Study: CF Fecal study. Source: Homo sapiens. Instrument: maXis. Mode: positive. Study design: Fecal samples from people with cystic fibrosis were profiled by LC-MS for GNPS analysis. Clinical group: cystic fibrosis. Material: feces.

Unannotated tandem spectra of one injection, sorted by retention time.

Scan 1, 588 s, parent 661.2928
msms:
  339.282: 4
  351.228: 4
  352.230: 3
  391.165: 2
  392.165: 2
  659.287: 100
  659.402: 4
  661.294: 15

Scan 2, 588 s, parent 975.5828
msms:
  252.270: 5
  264.269: 17
  335.257: 10
  337.109: 3
  337.273: 8
  338.267: 4
  339.285: 22
  340.288: 5
  614.641: 4
  632.630: 8
  637.307: 11
  659.285: 100
  659.383: 6
  660.292: 41
  661.284: 6
  677.302: 6
  678.295: 6
  957.743: 3

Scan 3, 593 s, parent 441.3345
msms:
  165.091: 9
  166.090: 4
  441.334: 100

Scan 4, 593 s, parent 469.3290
msms:
  187.037: 31
  188.042: 9
  466.540: 6
  469.331: 100

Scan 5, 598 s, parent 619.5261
msms:
  264.269: 5
  287.948: 6
  331.953: 6
  393.970: 5
  413.972: 5
  455.992: 7
  475.997: 9
  477.992: 5
  540.010: 8
  558.008: 11
  616.462: 7
  616.567: 5
  617.493: 17
  619.527: 100

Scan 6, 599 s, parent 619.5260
msms:
  315.276: 8
  317.135: 8
  331.950: 12
  341.305: 12
  351.289: 13
  415.973: 10
  455.976: 12
  475.995: 22
  540.009: 11
  616.573: 17
  617.473: 14
  619.524: 100

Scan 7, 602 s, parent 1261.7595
msms:
  138.055: 15
  144.069: 8
  168.066: 13
  169.068: 10
  186.075: 25
  204.086: 56
  205.091: 13
  314.271: 4
  366.139: 100
  367.142: 20
  368.146: 9
  528.191: 8
  536.510: 5
  554.513: 7
  555.522: 4
  572.519: 18
  573.526: 6
  574.531: 5
  690.242: 12
  691.254: 4
  1261.753: 10

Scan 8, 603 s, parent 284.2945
msms:
  283.269: 2
  284.177: 2
  284.295: 100

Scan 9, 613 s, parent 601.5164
msms:
  286.317: 3
  601.515: 100

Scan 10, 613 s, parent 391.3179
msms:
  149.024: 6
  389.310: 5
  391.317: 100

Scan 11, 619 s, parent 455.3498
msms:
  454.338: 24
  455.349: 100
  455.408: 5

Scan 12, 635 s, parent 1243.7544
msms:
  126.054: 9
  138.055: 17
  168.065: 8
  186.075: 31
  204.086: 73
  205.087: 9
  264.269: 24
  265.276: 8
  366.139: 100
  367.143: 22
  518.495: 13
  528.188: 7
  536.502: 20
  537.505: 7
  690.249: 5
  699.560: 6
  1243.757: 5
